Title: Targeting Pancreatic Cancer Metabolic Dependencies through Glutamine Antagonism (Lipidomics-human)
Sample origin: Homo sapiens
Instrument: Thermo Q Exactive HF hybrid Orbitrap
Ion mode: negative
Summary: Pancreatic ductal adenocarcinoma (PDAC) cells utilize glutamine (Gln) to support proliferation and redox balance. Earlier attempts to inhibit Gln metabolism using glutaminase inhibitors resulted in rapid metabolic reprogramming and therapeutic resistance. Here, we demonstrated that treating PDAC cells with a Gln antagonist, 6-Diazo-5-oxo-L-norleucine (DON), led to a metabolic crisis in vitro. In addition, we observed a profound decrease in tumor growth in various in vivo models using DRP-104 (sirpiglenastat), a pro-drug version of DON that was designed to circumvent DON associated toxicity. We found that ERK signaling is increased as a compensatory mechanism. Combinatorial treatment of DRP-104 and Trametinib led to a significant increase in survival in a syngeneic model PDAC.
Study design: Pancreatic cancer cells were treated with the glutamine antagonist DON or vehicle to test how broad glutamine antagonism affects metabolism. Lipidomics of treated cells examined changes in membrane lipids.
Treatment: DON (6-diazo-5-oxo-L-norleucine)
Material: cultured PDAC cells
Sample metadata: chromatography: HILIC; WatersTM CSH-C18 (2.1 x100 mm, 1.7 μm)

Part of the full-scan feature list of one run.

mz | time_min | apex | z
306.0989 | 10.86 | 1.6e5 | 1
662.1001 | 10.89 | 4.7e5 | 1
118.0722 | 10.89 | 3.0e5 | 1
170.8321 | 10.91 | 1.5e6 | -
172.8295 | 10.91 | 9.7e5 | -
168.8351 | 10.91 | 9.6e5 | -
118.0266 | 10.91 | 3.0e5 | 1
174.8273 | 10.91 | 1.7e5 | -
540.0522 | 10.94 | 6.3e5 | 1
165.0182 | 10.96 | 4.8e6 | 1
121.0282 | 10.96 | 2.2e6 | 1
118.0724 | 10.96 | 2.1e5 | -
118.0262 | 10.96 | 1.4e5 | -
195.0501 | 10.98 | 4.1e5 | -
95.9747 | 11.03 | 1.5e5 | -
88.0392 | 11.07 | 2.0e6 | 1
242.0506 | 11.07 | 1.4e5 | -
172.9569 | 11.09 | 4.8e5 | -
154.9462 | 11.09 | 1.6e5 | -
130.0860 | 11.11 | 4.2e5 | -
92.0462 | 11.11 | 1.8e5 | -
194.9049 | 11.14 | 2.1e5 | -
179.0551 | 11.16 | 3.3e5 | 1
101.0230 | 11.16 | 2.5e5 | -
85.0282 | 11.16 | 1.6e5 | -
113.0231 | 11.18 | 6.8e5 | 1
71.0126 | 11.18 | 5.4e5 | -
89.0231 | 11.18 | 4.8e5 | 1
124.0310 | 11.18 | 1.4e5 | -
367.1045 | 11.20 | 7.1e5 | 1
188.0555 | 11.22 | 1.0e6 | 1
161.0444 | 11.22 | 7.9e5 | 1
124.0061 | 11.31 | 3.0e7 | 1
436.1118 | 11.31 | 9.8e5 | 1
79.9561 | 11.31 | 7.1e5 | -
125.0091 | 11.31 | 5.1e5 | 1
271.0033 | 11.34 | 8.0e5 | 1
123.9810 | 11.34 | 6.3e5 | 1
127.0499 | 11.38 | 3.9e5 | -
124.0318 | 11.38 | 2.8e5 | -
145.0606 | 11.40 | 5.6e6 | 1
431.0894 | 11.45 | 6.0e5 | 1
146.0759 | 11.45 | 4.3e5 | -
146.0121 | 11.45 | 4.0e5 | -
369.9854 | 11.45 | 3.6e5 | -
123.9817 | 11.47 | 1.7e5 | -
307.0746 | 11.49 | 1.6e5 | -
272.0878 | 11.52 | 3.4e5 | 1
148.0486 | 11.52 | 2.1e5 | -
128.0085 | 11.52 | 1.5e5 | -
121.5209 | 11.52 | 1.5e5 | -
121.4770 | 11.52 | 1.4e5 | -
306.0759 | 11.54 | 2.9e7 | 1
367.9886 | 11.54 | 7.2e5 | 1
173.9993 | 11.54 | 3.9e5 | -
106.0396 | 11.54 | 2.3e5 | -
128.0339 | 11.56 | 1.1e7 | 1
102.0547 | 11.56 | 6.3e6 | 1
152.0584 | 11.56 | 2.3e6 | -
168.0267 | 11.56 | 5.8e5 | 1
371.9840 | 11.56 | 2.2e5 | -
328.0572 | 11.56 | 2.2e5 | -
134.0477 | 11.56 | 1.7e5 | -
146.0445 | 11.58 | 6.9e7 | 1
174.0805 | 11.58 | 1.0e6 | -
202.0023 | 11.58 | 7.5e5 | -
315.0797 | 11.58 | 2.3e5 | -
121.5227 | 11.58 | 1.9e5 | -
331.0448 | 11.60 | 2.4e5 | 1
121.4790 | 11.60 | 2.1e5 | -
77.7495 | 11.60 | 1.7e5 | -
102.0359 | 11.60 | 1.4e5 | -
103.0578 | 11.60 | 1.4e5 | -
77.7718 | 11.60 | 1.4e5 | -
305.9784 | 11.63 | 3.5e5 | -
186.0247 | 11.63 | 3.0e5 | -
128.0076 | 11.63 | 2.1e5 | -
315.0671 | 11.63 | 1.6e5 | -
114.0182 | 11.66 | 1.8e6 | -
121.5221 | 11.66 | 2.2e5 | -
121.4780 | 11.66 | 2.1e5 | -
166.0532 | 11.66 | 1.4e5 | -
174.0396 | 11.68 | 9.5e7 | 1
130.0496 | 11.68 | 4.7e6 | 1
156.0288 | 11.68 | 4.3e5 | -
77.7488 | 11.68 | 1.8e5 | -
77.7714 | 11.68 | 1.6e5 | -
112.0391 | 11.72 | 2.3e5 | -
115.0023 | 11.72 | 2.1e5 | -
343.0897 | 11.75 | 1.5e5 | 1
96.9683 | 11.79 | 2.3e6 | -
78.9578 | 11.79 | 1.5e6 | -
123.9006 | 11.79 | 2.5e5 | -
306.1748 | 11.79 | 1.7e5 | -
132.0560 | 11.79 | 1.4e5 | -
182.0577 | 11.81 | 1.6e6 | 1
244.0582 | 11.81 | 4.5e5 | -
76.9688 | 11.83 | 1.1e6 | -
174.0817 | 11.83 | 5.7e5 | -
146.0768 | 11.83 | 1.4e5 | -
132.0563 | 11.85 | 3.0e5 | -
132.0012 | 11.85 | 2.6e5 | 1
88.0391 | 11.88 | 2.0e6 | 1
92.0461 | 11.88 | 3.3e5 | -
173.9991 | 11.88 | 2.6e5 | -
187.9868 | 11.88 | 1.4e5 | -
132.0289 | 11.90 | 1.5e7 | 1
137.0394 | 11.90 | 3.8e6 | -
132.0008 | 11.98 | 1.5e5 | -
214.0478 | 12.01 | 4.3e6 | 1
74.0235 | 12.03 | 8.3e5 | -
104.0340 | 12.05 | 4.2e6 | 1
123.9007 | 12.05 | 2.6e5 | -
154.0610 | 12.07 | 2.9e6 | 1
163.0723 | 12.07 | 1.1e6 | -
108.0410 | 12.07 | 4.3e5 | -
78.9578 | 12.16 | 9.7e5 | -
323.0274 | 12.16 | 2.9e5 | 1
312.9432 | 12.16 | 2.6e5 | 1
210.0276 | 12.18 | 1.9e5 | -
313.0438 | 12.21 | 2.1e7 | 1
391.0208 | 12.21 | 9.8e5 | 1
147.0286 | 12.23 | 2.8e5 | 1
117.0180 | 12.23 | 1.6e5 | -
335.0249 | 12.25 | 2.0e5 | -
313.1418 | 12.27 | 2.1e5 | 1
172.9569 | 12.48 | 6.8e5 | -
145.0131 | 12.59 | 6.9e5 | 1
101.0231 | 12.59 | 3.6e5 | -
154.9462 | 12.66 | 2.6e5 | -
95.9788 | 12.68 | 1.4e5 | -
322.0437 | 12.84 | 1.8e5 | 1
333.0590 | 12.91 | 1.5e6 | 1
74.9926 | 12.98 | 5.3e5 | -
133.0130 | 13.07 | 5.3e6 | 1
115.0024 | 13.07 | 5.6e5 | 1
156.9421 | 13.12 | 2.7e5 | -
221.0594 | 13.28 | 4.7e5 | -
241.0111 | 13.35 | 1.7e5 | 1
565.0467 | 13.37 | 1.1e6 | 1
283.0289 | 13.37 | 1.8e5 | -
179.0551 | 13.39 | 1.6e7 | 1
161.0444 | 13.39 | 1.2e6 | -
235.0129 | 13.39 | 6.9e5 | 1
359.1187 | 13.39 | 4.9e5 | 1
367.1041 | 13.39 | 2.5e5 | 1
219.0351 | 13.39 | 2.4e5 | -
87.0075 | 13.39 | 1.7e5 | -
201.0372 | 13.39 | 1.7e5 | 1
116.9273 | 13.42 | 9.6e5 | -
215.0319 | 13.42 | 2.4e5 | 1
179.0114 | 13.44 | 2.4e5 | -
303.0829 | 13.86 | 2.8e5 | 1
285.0722 | 13.86 | 2.1e5 | 1
148.9607 | 13.90 | 2.3e5 | -
156.9421 | 13.97 | 3.2e5 | -
164.9385 | 14.04 | 1.4e5 | -
236.0227 | 14.34 | 1.5e5 | 1
611.1433 | 14.43 | 2.4e5 | 1
305.0680 | 14.43 | 1.5e5 | 2
96.9413 | 14.74 | 1.8e5 | -
194.9051 | 14.76 | 7.4e5 | -
96.9419 | 14.76 | 3.0e5 | -
252.9139 | 14.78 | 4.7e5 | -
96.9588 | 14.83 | 2.9e7 | 1
194.9265 | 14.83 | 4.2e6 | -
174.9363 | 14.83 | 9.5e5 | -
152.9164 | 14.83 | 9.0e5 | -
216.9084 | 14.83 | 3.4e5 | -
196.8844 | 14.83 | 2.7e5 | -
196.9223 | 14.83 | 2.4e5 | -
330.8406 | 14.83 | 1.5e5 | -
118.9407 | 14.85 | 4.4e5 | -
136.9387 | 14.85 | 1.9e5 | 1
96.9756 | 14.87 | 3.6e5 | -
173.0081 | 14.89 | 7.9e5 | 1
129.0180 | 14.89 | 4.5e5 | 1
85.0282 | 14.91 | 1.7e5 | -
96.9763 | 14.94 | 2.4e5 | -
74.9926 | 15.81 | 4.9e5 | -
579.0256 | 16.09 | 2.1e5 | 1
302.0514 | 17.13 | 5.2e5 | 1
320.0620 | 17.15 | 5.0e5 | 1
96.9683 | 17.59 | 1.7e5 | -
74.9925 | 17.89 | 5.1e5 | -
74.9926 | 18.35 | 5.0e5 | -
148.9608 | 18.58 | 2.9e5 | -
238.8912 | 19.32 | 3.7e5 | -
172.9571 | 19.32 | 2.2e5 | -
145.0972 | 19.39 | 6.1e5 | 1
153.1114 | 19.44 | 2.3e5 | -
173.1035 | 20.41 | 4.1e5 | 1
183.1118 | 20.43 | 5.9e5 | -
74.9926 | 21.33 | 5.0e5 | -
74.9926 | 22.05 | 5.0e5 | -
164.9385 | 22.49 | 2.5e5 | -
74.9926 | 22.81 | 5.1e5 | -
74.9925 | 23.06 | 4.9e5 | -
74.9925 | 24.26 | 4.7e5 | -
74.9896 | 24.28 | 1.6e5 | -
140.9642 | 24.59 | 1.8e5 | -
156.9419 | 24.64 | 2.1e6 | -
162.9959 | 24.74 | 8.9e5 | -
122.9905 | 24.74 | 4.3e5 | -
122.9412 | 24.74 | 3.4e5 | -
122.9420 | 24.78 | 4.0e5 | -
246.9287 | 24.78 | 2.7e5 | -
188.9856 | 24.78 | 2.6e5 | -
121.4649 | 24.78 | 1.9e5 | -
368.8701 | 24.78 | 1.7e5 | -
269.0041 | 24.78 | 1.6e5 | -
77.7402 | 24.78 | 1.5e5 | -
140.9768 | 24.80 | 3.3e6 | 1
206.9489 | 24.80 | 1.7e6 | 1
394.8492 | 24.80 | 2.2e5 | -
272.9207 | 24.80 | 1.9e5 | -
121.5094 | 24.80 | 1.7e5 | -
122.9662 | 24.83 | 2.2e7 | -
188.9382 | 24.83 | 1.6e7 | 1
294.9029 | 24.83 | 1.4e7 | 1
400.8670 | 24.83 | 1.2e7 | 1
268.9237 | 24.83 | 1.2e7 | 1
440.8593 | 24.83 | 4.2e6 | -
166.9562 | 24.83 | 3.1e6 | 1
347.8848 | 24.83 | 2.6e6 | 1
80.0105 | 24.83 | 8.2e5 | -
328.8779 | 24.83 | 5.6e5 | 1
228.8675 | 24.83 | 5.6e5 | -
291.8941 | 24.83 | 4.8e5 | 1
344.8759 | 24.83 | 3.2e5 | -
335.8981 | 24.83 | 3.2e5 | -
334.7835 | 24.83 | 2.1e5 | -
121.4655 | 24.83 | 1.8e5 | -
335.0081 | 24.83 | 1.8e5 | -
77.7413 | 24.83 | 1.7e5 | -
258.9083 | 24.83 | 1.6e5 | -
348.3859 | 24.83 | 1.4e5 | 2
162.9588 | 24.85 | 5.2e7 | 1
121.5101 | 24.85 | 2.1e5 | -
77.7636 | 24.85 | 1.8e5 | -
144.9740 | 24.85 | 1.8e5 | -
417.8536 | 24.85 | 1.6e5 | -
121.4882 | 24.85 | 1.5e5 | -
228.9310 | 24.87 | 3.6e7 | 1
367.8808 | 24.87 | 2.2e6 | 1
506.8301 | 24.87 | 1.3e6 | 1
202.9516 | 24.87 | 7.6e5 | -
188.8923 | 24.87 | 2.7e5 | -
77.7404 | 24.87 | 1.8e5 | -
294.9932 | 24.87 | 1.7e5 | -
294.8132 | 24.87 | 1.7e5 | -
121.4869 | 24.87 | 1.6e5 | -
268.8456 | 24.87 | 1.6e5 | -
480.8509 | 24.87 | 1.6e5 | -
824.7215 | 24.87 | 1.6e5 | -
334.8955 | 24.89 | 1.6e7 | -
100.9842 | 24.89 | 3.8e6 | -
612.7938 | 24.89 | 7.5e5 | 1
312.9130 | 24.89 | 6.5e5 | -
96.9869 | 24.89 | 6.5e5 | -
546.8226 | 24.89 | 6.0e5 | 1
145.9821 | 24.89 | 5.5e5 | -
311.8903 | 24.89 | 3.5e5 | -
364.8717 | 24.89 | 3.1e5 | -
314.8989 | 24.89 | 2.5e5 | -
336.8991 | 24.89 | 1.7e5 | -
397.8577 | 24.89 | 1.7e5 | -
121.4664 | 24.89 | 1.6e5 | -
238.9122 | 24.89 | 1.5e5 | -
402.8704 | 24.89 | 1.5e5 | -
401.3681 | 24.89 | 1.4e5 | -
162.9956 | 24.91 | 7.1e5 | -
184.9669 | 24.91 | 5.2e5 | -
228.9923 | 24.91 | 4.3e5 | -
434.8419 | 24.91 | 2.1e5 | -
188.9841 | 24.91 | 2.0e5 | -
121.5112 | 24.91 | 1.9e5 | -
77.7645 | 24.91 | 1.5e5 | -
190.9538 | 24.91 | 1.5e5 | -
77.7418 | 24.91 | 1.5e5 | -
162.9207 | 24.93 | 7.8e5 | -
121.4673 | 24.93 | 1.8e5 | -
77.7639 | 24.93 | 1.5e5 | -
77.7418 | 24.93 | 1.4e5 | -
163.9625 | 25.00 | 1.6e5 | -
262.9066 | 25.02 | 9.9e5 | -
188.9857 | 25.02 | 1.9e5 | -
222.9140 | 25.04 | 1.1e6 | 1
196.9347 | 25.04 | 5.1e5 | -
180.9570 | 25.04 | 3.7e5 | 1
140.9643 | 25.17 | 1.8e5 | -
116.9273 | 25.32 | 3.8e5 | -
74.9896 | 25.58 | 1.5e5 | -
74.9925 | 25.65 | 4.8e5 | -
138.9402 | 25.77 | 5.5e5 | 1
172.9160 | 25.80 | 1.3e6 | -
220.8864 | 25.80 | 7.9e5 | 1
156.9385 | 25.80 | 2.1e5 | 1
236.8605 | 25.82 | 1.8e6 | 1
198.9043 | 25.82 | 4.9e5 | -
254.8621 | 25.82 | 4.4e5 | 1
292.8267 | 25.82 | 2.1e5 | -
276.8526 | 25.82 | 1.6e5 | -
74.9666 | 25.82 | 1.5e5 | -
116.9582 | 25.84 | 3.7e6 | -
72.9685 | 25.84 | 2.0e6 | -
95.9844 | 25.84 | 1.6e6 | 1
154.9143 | 25.84 | 1.0e6 | -
139.9743 | 25.84 | 4.2e5 | -
160.9482 | 25.87 | 8.5e5 | -
118.9563 | 25.91 | 2.3e5 | -
156.9419 | 26.21 | 2.9e5 | -
114.9365 | 26.33 | 1.5e5 | -
74.9925 | 26.49 | 5.1e5 | -
114.9365 | 26.83 | 1.4e5 | -
74.9925 | 26.90 | 5.1e5 | -
74.9925 | 27.16 | 5.1e5 | -
114.9365 | 27.30 | 1.5e5 | -
114.9365 | 27.46 | 1.4e5 | -
74.9926 | 27.53 | 5.2e5 | -
74.9925 | 27.81 | 5.4e5 | -
74.9925 | 27.95 | 5.1e5 | -
74.9926 | 28.11 | 5.4e5 | -
114.9365 | 28.50 | 1.7e5 | -
74.9926 | 28.57 | 5.4e5 | -
74.9925 | 29.06 | 5.3e5 | -
74.9925 | 29.45 | 5.5e5 | -
114.9365 | 29.91 | 1.8e5 | -
